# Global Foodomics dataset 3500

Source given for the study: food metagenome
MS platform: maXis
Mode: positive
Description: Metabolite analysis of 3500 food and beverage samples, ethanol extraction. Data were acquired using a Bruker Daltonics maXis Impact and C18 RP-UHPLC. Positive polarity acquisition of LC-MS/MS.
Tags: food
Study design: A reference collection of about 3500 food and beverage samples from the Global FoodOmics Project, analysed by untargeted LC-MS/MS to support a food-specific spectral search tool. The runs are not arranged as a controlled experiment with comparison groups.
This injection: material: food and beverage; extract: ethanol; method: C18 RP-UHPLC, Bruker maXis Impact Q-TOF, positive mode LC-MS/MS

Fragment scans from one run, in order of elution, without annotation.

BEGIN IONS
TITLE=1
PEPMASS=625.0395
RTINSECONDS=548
477.989 4
540.006 11
622.029 100
623.032 18
END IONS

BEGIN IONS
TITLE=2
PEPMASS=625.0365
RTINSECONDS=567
477.989 4
540.006 10
622.029 100
623.032 18
END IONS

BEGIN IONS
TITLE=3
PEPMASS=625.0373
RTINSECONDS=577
540.006 10
622.029 100
623.032 18
END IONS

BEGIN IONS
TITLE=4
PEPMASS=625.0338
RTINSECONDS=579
477.989 4
540.006 11
622.029 100
623.032 18
END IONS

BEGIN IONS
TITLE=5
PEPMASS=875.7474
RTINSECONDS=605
133.087 4
165.091 25
167.071 18
263.237 6
307.265 22
428.365 100
429.372 49
430.375 10
445.365 5
446.369 5
END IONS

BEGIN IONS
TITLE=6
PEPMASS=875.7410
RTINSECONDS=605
133.087 5
165.091 31
167.071 12
263.238 5
307.264 20
308.267 7
428.365 100
429.371 44
430.375 12
446.374 7
END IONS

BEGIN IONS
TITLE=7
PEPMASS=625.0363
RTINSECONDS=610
477.989 4
540.006 10
622.029 100
623.031 18
END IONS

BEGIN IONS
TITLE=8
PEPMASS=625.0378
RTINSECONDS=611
540.006 10
622.029 100
623.031 17
END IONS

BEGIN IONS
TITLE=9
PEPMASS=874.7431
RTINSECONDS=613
165.091 28
167.071 13
203.106 4
307.265 23
308.267 7
428.366 100
429.370 49
430.374 13
446.374 4
END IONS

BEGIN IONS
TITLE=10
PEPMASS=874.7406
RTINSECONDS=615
165.091 26
167.070 15
263.236 5
307.263 24
428.365 100
429.369 45
430.375 11
446.371 6
874.741 5
END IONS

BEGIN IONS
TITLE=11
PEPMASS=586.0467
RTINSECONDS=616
393.967 6
413.978 9
455.981 11
475.995 17
494.003 6
495.996 5
558.016 100
559.015 10
586.050 31
END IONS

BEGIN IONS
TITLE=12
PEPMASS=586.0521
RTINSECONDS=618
393.965 6
413.977 11
455.982 9
475.989 13
558.016 100
559.019 16
560.007 5
586.047 45
END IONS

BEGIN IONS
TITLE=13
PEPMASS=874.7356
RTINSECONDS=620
133.087 5
165.091 25
167.071 13
203.108 5
245.224 4
263.237 7
307.264 30
308.267 6
403.357 4
428.366 100
429.370 41
430.375 10
445.368 6
446.375 6
874.744 5
END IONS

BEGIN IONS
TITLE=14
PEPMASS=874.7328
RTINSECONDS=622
165.091 23
167.071 15
307.263 25
308.271 5
428.364 100
429.371 54
430.372 12
445.369 5
874.744 4
END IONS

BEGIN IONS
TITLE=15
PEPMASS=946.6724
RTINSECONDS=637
89.061 7
97.102 6
109.098 4
133.086 13
177.111 12
195.124 9
245.225 11
263.236 19
264.240 6
307.264 100
308.266 20
309.277 8
946.659 16
END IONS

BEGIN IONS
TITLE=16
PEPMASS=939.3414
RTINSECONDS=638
89.061 5
111.117 4
121.103 5
133.086 20
149.133 5
161.133 5
165.128 4
177.111 6
189.164 5
195.125 7
245.227 16
263.238 23
264.240 4
307.263 100
308.267 22
309.279 5
503.371 8
816.994 7
END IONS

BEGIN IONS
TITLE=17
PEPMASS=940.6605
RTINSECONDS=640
89.061 7
133.086 14
177.112 9
195.123 4
245.227 17
263.236 22
264.240 4
307.263 100
308.267 20
309.275 12
503.361 6
816.493 7
817.000 5
940.652 11
END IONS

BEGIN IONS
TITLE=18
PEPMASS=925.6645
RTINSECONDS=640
109.103 5
133.086 15
177.113 9
189.167 5
195.123 6
245.227 9
263.238 16
264.240 4
307.264 100
308.268 27
309.275 7
657.362 4
794.483 6
794.974 5
816.996 6
922.007 9
END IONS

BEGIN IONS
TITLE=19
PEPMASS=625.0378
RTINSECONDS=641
540.006 10
622.029 100
623.031 18
END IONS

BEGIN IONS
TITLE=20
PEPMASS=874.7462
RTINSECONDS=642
133.086 10
165.092 28
167.072 11
245.230 6
263.238 13
307.262 62
308.265 15
309.277 4
428.366 100
429.371 47
430.375 11
445.371 5
446.373 6
END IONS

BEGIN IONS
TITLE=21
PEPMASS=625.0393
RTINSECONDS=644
540.006 10
622.029 100
623.032 18
END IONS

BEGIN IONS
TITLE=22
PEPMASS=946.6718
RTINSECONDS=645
89.062 5
109.102 6
133.086 14
177.112 10
195.123 9
239.151 6
245.227 12
263.237 22
264.243 4
283.172 4
307.264 100
308.265 29
309.280 10
946.661 17
END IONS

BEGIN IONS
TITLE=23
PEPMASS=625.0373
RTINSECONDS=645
477.990 4
540.006 11
622.029 100
623.032 17
END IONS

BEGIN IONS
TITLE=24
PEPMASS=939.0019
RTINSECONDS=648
89.061 7
133.086 12
177.113 8
195.122 7
245.227 11
263.237 17
307.263 100
308.267 21
309.276 7
503.368 6
503.868 5
817.000 6
END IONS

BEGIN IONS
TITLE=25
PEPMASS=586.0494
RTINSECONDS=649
373.968 5
393.962 8
413.983 7
455.983 8
475.996 13
494.000 7
558.018 100
559.020 19
586.048 36
END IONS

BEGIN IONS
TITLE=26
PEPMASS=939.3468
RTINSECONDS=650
89.061 6
133.086 15
177.111 9
195.121 9
245.226 15
263.237 24
264.240 6
307.263 100
308.266 21
309.275 12
816.499 6
817.011 6
937.691 5
END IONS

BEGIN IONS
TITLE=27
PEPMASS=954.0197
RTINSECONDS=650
133.087 13
147.116 4
149.131 4
177.112 5
195.122 4
239.149 5
245.226 12
263.238 23
264.242 4
283.176 5
307.264 100
308.266 25
309.277 8
839.018 4
END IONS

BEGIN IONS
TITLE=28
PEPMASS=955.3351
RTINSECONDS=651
109.101 4
133.086 16
147.119 4
177.113 5
195.122 5
245.223 8
263.236 16
307.263 100
308.265 23
309.278 6
351.288 5
839.008 5
952.724 11
953.229 21
953.727 11
955.333 12
END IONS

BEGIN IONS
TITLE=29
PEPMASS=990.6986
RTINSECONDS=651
89.060 4
123.117 4
133.086 19
177.113 5
195.123 5
245.226 10
263.235 17
264.240 5
307.263 100
308.267 26
309.277 8
311.292 4
729.410 5
729.914 6
990.684 22
END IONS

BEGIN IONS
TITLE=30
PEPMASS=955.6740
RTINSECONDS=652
133.086 15
177.113 5
195.123 9
239.151 5
245.227 11
263.236 15
264.243 4
307.263 100
308.267 18
309.279 11
838.502 5
952.721 13
953.228 17
953.725 11
955.664 16
END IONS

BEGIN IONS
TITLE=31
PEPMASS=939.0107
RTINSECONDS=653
89.060 5
109.102 4
133.085 14
137.133 4
177.112 5
195.124 7
239.150 4
245.225 9
263.236 21
307.263 100
308.267 20
309.275 9
503.367 7
816.495 6
817.005 4
END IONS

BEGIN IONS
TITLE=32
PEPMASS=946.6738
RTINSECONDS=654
133.088 16
161.133 4
177.114 7
195.122 7
239.149 4
245.226 10
263.237 14
264.242 5
307.263 100
308.267 24
309.279 4
327.204 4
663.366 4
838.512 5
946.662 13
END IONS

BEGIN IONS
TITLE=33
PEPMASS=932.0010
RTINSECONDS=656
89.061 5
133.086 16
163.147 4
177.113 6
195.124 6
245.228 7
263.237 16
307.264 100
308.268 23
309.278 10
END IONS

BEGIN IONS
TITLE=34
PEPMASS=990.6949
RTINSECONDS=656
89.060 7
109.100 4
133.085 20
177.112 10
195.124 8
239.147 5
245.226 9
263.238 19
307.264 100
308.267 23
309.276 6
311.292 7
729.415 5
882.520 4
990.689 20
END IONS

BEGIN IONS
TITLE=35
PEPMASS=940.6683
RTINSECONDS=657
89.060 8
133.085 15
177.112 7
239.148 5
245.227 16
263.237 21
264.241 5
307.264 100
308.267 25
309.276 9
503.366 10
503.866 8
663.362 5
816.490 7
816.995 6
839.012 5
839.506 4
940.654 20
END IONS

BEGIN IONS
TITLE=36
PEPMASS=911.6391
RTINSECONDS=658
109.102 4
133.085 11
177.112 8
245.227 10
263.236 21
307.264 100
308.267 23
309.276 5
772.465 7
772.974 5
794.478 5
794.985 6
907.650 5
909.192 5
911.644 14
END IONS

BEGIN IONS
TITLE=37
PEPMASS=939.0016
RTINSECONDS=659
95.087 4
133.085 7
177.113 7
195.122 8
239.150 5
245.226 13
263.238 24
264.240 6
307.263 100
308.267 24
309.275 9
503.365 6
503.860 4
816.501 7
817.007 5
838.510 5
839.012 4
936.984 5
END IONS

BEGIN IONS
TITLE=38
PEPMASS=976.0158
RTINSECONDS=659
133.087 12
177.112 7
195.124 8
245.224 13
263.236 21
307.263 100
308.266 22
309.272 8
311.292 4
707.393 5
729.907 4
861.026 7
973.723 4
976.009 22
END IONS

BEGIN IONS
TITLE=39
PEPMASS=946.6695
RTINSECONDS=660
89.062 8
95.085 5
109.103 4
133.087 20
177.113 6
195.123 7
239.152 7
245.228 12
263.237 24
264.238 8
307.264 100
308.267 24
309.278 9
946.660 15
END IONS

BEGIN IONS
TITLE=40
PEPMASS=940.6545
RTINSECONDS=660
95.087 4
133.086 12
177.112 5
195.121 5
239.152 5
245.224 18
263.237 28
307.264 100
308.267 32
309.276 9
503.362 7
503.869 5
743.486 4
816.502 8
938.193 6
940.656 21
END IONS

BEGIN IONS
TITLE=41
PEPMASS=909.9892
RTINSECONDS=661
89.060 5
133.085 13
161.131 5
163.147 5
177.112 10
195.123 7
239.151 7
245.226 9
263.238 26
307.263 100
308.268 25
309.279 9
481.258 4
641.357 4
772.472 6
772.971 7
907.314 6
907.648 8
END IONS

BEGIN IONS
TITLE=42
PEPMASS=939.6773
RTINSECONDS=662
89.060 5
123.117 5
133.086 14
177.113 7
195.122 5
239.149 5
245.228 18
263.236 24
264.242 6
307.264 100
308.266 27
309.279 10
503.361 8
503.871 6
816.496 6
817.001 10
838.506 8
937.699 6
END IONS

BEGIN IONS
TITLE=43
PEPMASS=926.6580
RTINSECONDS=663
123.118 4
133.085 11
177.113 4
195.125 5
245.225 10
263.238 18
264.241 4
307.263 100
308.267 24
309.277 5
794.483 9
794.985 7
816.491 9
816.998 5
END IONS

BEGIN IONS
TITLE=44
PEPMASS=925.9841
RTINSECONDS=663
89.060 5
95.085 5
109.100 5
133.086 15
147.116 7
177.114 6
195.121 6
245.226 12
263.237 19
307.263 100
308.267 23
309.276 11
794.479 8
794.987 8
795.491 5
816.496 5
816.998 5
925.982 27
END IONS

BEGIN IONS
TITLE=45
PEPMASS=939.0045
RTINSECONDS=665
89.061 6
123.117 5
133.085 11
177.112 6
195.122 6
245.228 14
246.229 5
263.238 23
264.243 7
307.263 100
308.266 27
309.268 7
503.363 8
816.496 9
817.003 6
817.502 5
838.505 5
936.653 7
END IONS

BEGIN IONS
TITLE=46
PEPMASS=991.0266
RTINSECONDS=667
89.061 5
133.087 10
177.112 6
179.144 5
195.125 5
239.149 7
245.228 8
263.238 23
264.242 7
307.262 100
308.265 14
309.273 5
311.294 5
882.525 5
883.026 4
991.014 25
END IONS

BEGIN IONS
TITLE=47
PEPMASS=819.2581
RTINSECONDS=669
89.058 7
109.101 7
133.087 11
177.114 6
245.226 10
263.239 16
264.244 5
307.264 100
308.267 21
309.278 7
537.330 5
559.353 5
581.363 8
581.867 5
603.376 6
743.492 6
745.418 5
819.252 31
END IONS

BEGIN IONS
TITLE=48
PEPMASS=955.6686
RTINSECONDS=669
89.061 6
133.086 12
163.151 5
175.148 5
177.112 6
195.122 8
239.147 5
245.227 13
263.238 22
307.263 100
308.267 25
309.277 9
685.376 5
838.514 11
952.720 28
953.225 36
953.729 23
955.667 20
END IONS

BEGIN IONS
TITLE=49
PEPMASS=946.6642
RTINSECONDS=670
89.061 7
121.099 4
123.118 4
133.086 15
177.114 8
195.123 5
239.147 6
245.227 11
246.230 4
263.239 23
264.241 6
307.264 100
308.267 26
309.274 9
663.366 5
946.661 35
END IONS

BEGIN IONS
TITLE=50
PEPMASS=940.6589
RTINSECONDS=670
89.060 6
133.087 14
137.132 5
177.113 6
195.123 7
239.152 5
245.226 12
263.236 18
264.244 6
307.264 100
308.268 21
309.280 5
503.369 9
816.496 10
817.001 10
817.498 5
937.692 5
940.655 27
END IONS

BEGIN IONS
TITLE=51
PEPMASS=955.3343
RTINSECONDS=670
133.085 11
177.113 5
195.123 7
239.149 6
245.225 12
263.238 20
264.241 5
307.264 100
308.266 17
309.274 7
707.394 5
707.897 4
838.508 5
839.018 7
952.727 28
953.227 36
953.727 20
955.335 25
END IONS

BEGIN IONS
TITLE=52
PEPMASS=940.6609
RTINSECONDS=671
133.087 13
177.113 6
239.149 5
245.227 15
263.236 22
307.263 100
308.267 27
309.276 9
503.359 8
503.866 5
663.373 4
743.498 5
816.494 9
816.996 7
838.507 5
839.010 5
937.691 6
940.658 25
END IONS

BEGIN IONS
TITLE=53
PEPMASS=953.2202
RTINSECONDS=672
89.060 4
133.086 12
177.112 7
195.123 7
239.150 4
245.227 11
263.236 16
264.242 5
307.263 100
308.267 16
309.276 7
838.518 4
839.012 6
950.707 5
951.195 6
951.332 8
951.654 10
953.226 31
END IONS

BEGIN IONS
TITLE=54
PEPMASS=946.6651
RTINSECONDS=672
89.060 7
133.086 10
135.117 4
149.131 5
177.111 4
195.123 7
239.145 5
245.227 12
263.236 22
264.239 5
307.264 100
308.268 22
309.279 8
311.297 4
351.289 4
685.885 5
838.495 5
946.660 24
END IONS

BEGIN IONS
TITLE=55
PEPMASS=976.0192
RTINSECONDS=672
109.099 5
133.087 10
161.133 4
177.113 4
195.124 7
239.150 5
245.226 14
263.237 15
307.264 100
308.265 14
309.277 7
860.525 5
861.026 5
972.704 5
976.010 33
END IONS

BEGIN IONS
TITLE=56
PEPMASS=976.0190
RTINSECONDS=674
89.060 5
109.100 6
133.086 14
177.111 5
195.126 5
245.228 14
263.235 23
281.246 5
307.265 100
308.265 26
309.277 11
525.287 5
707.389 7
860.510 5
861.019 5
972.711 5
973.214 5
976.008 38
END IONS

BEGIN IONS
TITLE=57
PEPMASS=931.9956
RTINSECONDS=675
89.062 4
95.086 4
133.086 9
177.114 4
195.124 4
245.225 9
246.232 5
263.236 21
264.239 4
307.263 100
308.265 23
309.275 7
663.878 5
794.480 7
794.983 5
816.501 6
816.981 5
931.982 29
END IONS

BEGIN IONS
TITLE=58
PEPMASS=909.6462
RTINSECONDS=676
133.087 8
177.113 7
195.122 8
245.227 16
263.238 18
264.242 4
307.263 100
308.268 16
309.277 7
772.469 6
772.972 6
794.486 5
907.184 4
907.309 9
907.630 9
907.978 6
END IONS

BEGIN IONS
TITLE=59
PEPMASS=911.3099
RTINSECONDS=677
89.062 6
133.086 13
177.112 5
195.120 5
245.227 16
263.237 22
307.263 100
308.267 24
309.274 6
772.466 10
772.972 9
794.482 7
794.974 7
907.634 7
908.696 10
909.204 9
909.702 8
911.306 38
END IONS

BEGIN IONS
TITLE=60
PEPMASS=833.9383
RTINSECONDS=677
95.083 8
109.103 10
133.085 13
177.111 8
245.225 23
263.238 19
307.263 100
308.264 24
309.280 9
494.267 14
494.777 9
625.387 8
625.885 8
745.428 8
765.508 8
766.004 10
766.511 8
833.930 59
END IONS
